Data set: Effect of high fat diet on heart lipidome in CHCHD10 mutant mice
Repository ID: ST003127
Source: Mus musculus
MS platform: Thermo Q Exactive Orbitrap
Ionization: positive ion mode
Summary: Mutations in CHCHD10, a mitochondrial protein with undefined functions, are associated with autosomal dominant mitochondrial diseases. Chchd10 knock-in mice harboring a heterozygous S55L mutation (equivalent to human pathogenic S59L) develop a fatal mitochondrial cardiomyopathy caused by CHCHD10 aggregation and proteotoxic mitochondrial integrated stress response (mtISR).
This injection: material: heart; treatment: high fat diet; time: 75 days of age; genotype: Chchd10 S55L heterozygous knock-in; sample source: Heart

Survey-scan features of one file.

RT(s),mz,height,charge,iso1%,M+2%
1395,942.7533,3.3e6,1,71,-
1395,992.7695,1.7e6,1,65,-
1395,794.6451,6.8e5,-,-,-
1395,997.8676,5.4e5,1,62,-
1395,636.5562,3.8e5,-,-,-
1395,1023.8822,3.5e5,-,-,-
1395,860.7315,3.0e5,-,-,-
1395,385.2733,2.8e5,-,-,-
1395,796.7360,2.7e5,1,53,-
1396,738.6598,3.5e6,1,51,-
1396,712.6444,2.0e6,1,60,16
1396,724.7163,1.4e6,1,54,-
1396,680.6910,7.0e5,1,56,-
1396,522.5605,6.2e5,1,36,-
1396,982.8194,4.6e5,1,93,-
1396,956.8025,4.3e5,-,-,-
1396,398.4354,3.7e5,-,-,-
1397,838.7480,2.7e6,1,56,13
1397,338.3412,8.1e5,-,-,-
1397,638.5716,6.0e5,-,-,-
1397,802.6905,5.2e5,1,53,-
1397,614.5715,4.9e5,-,-,-
1397,1070.8504,3.8e5,-,-,-
1397,751.5605,3.5e5,1,70,-
1397,551.5031,3.4e5,-,-,-
1397,858.7251,3.2e5,-,-,-
1397,849.7722,2.9e5,-,-,-
1397,834.7156,2.8e5,-,-,-
1398,1008.8345,5.1e6,1,73,-
1398,1058.8476,1.1e6,1,68,-
1398,916.7383,1.1e6,1,71,-
1398,768.5525,7.6e5,-,-,-
1398,870.6955,7.2e5,1,55,23
1398,776.6754,4.4e5,1,70,-
1398,948.9671,3.1e5,1,68,-
1400,864.7638,4.3e6,1,56,-
1401,856.7234,2.1e6,1,55,-
1401,1034.8452,1.0e6,1,52,-
1401,940.7962,1.0e6,1,53,-
1401,802.7638,8.0e5,1,41,-
1401,835.6025,3.6e5,-,-,-
1401,768.7434,3.3e5,1,57,-
1401,822.7529,3.2e5,-,-,-
1401,832.8830,3.0e5,1,75,-
1401,1018.7821,2.9e5,1,100,-
1401,776.7483,2.9e5,-,-,-
1402,916.7949,6.3e6,1,64,-
1402,837.5211,5.7e6,1,43,12
1402,840.7068,4.6e6,1,58,-
1402,726.6592,9.6e5,1,52,-
1402,828.7796,6.1e5,1,50,-
1402,661.9512,4.4e5,-,-,-
1402,1046.8520,4.3e5,1,78,-
1402,858.4503,3.0e5,-,-,-
1403,942.8099,1.8e6,1,66,-
1403,724.6804,8.5e5,1,53,-
1403,412.4507,7.2e5,-,-,-
1403,1189.0089,6.5e5,1,81,-
1403,632.5282,5.6e5,-,-,-
1403,912.7594,5.5e5,1,58,-
1403,738.7307,5.1e5,1,57,-
1403,1171.9824,4.8e5,1,107,-
1403,910.7855,4.8e5,-,-,-
1403,664.9446,4.1e5,-,-,-
1403,660.9519,4.0e5,-,-,-
1403,924.8011,3.3e5,-,-,-
1403,529.4398,3.1e5,-,-,-
1404,752.6752,1.6e6,1,53,-
1404,662.9473,8.5e5,-,-,-
1404,664.7319,7.2e5,1,44,-
1404,698.6647,6.0e5,1,56,-
1404,694.7059,4.5e5,-,-,-
1404,848.7681,4.0e5,-,-,-
1404,896.7127,4.0e5,1,84,-
1404,967.8129,3.8e5,-,-,-
1404,952.8295,3.5e5,-,-,-
1404,808.6605,3.5e5,1,55,-
1404,691.6594,2.9e5,-,-,-
1404,695.0108,2.8e5,-,-,-
1406,1084.8662,7.9e5,1,73,-
1406,819.7901,4.7e5,-,-,-
1406,836.6142,4.4e5,-,-,-
1406,874.7856,4.2e5,1,76,-
1406,1022.8528,4.0e5,1,72,-
1406,847.6795,3.3e5,-,-,-
1406,950.8177,2.8e5,-,-,-
1407,866.7222,4.4e6,1,61,-
1407,781.6482,2.9e6,1,59,24
1407,978.8469,7.9e5,1,96,-
1407,665.6434,6.0e5,1,49,-
1407,936.8017,6.0e5,1,88,-
1407,964.8343,5.5e5,1,73,-
1407,1028.8638,5.2e5,1,61,-
1407,900.7112,4.8e5,1,37,-
1407,900.8012,4.4e5,-,-,-
1407,1191.0224,4.0e5,-,-,-
1407,769.5568,3.8e5,-,-,-
1407,647.6326,3.5e5,-,-,-
1408,994.7843,3.4e6,1,88,-
1408,778.6910,2.1e6,1,61,-
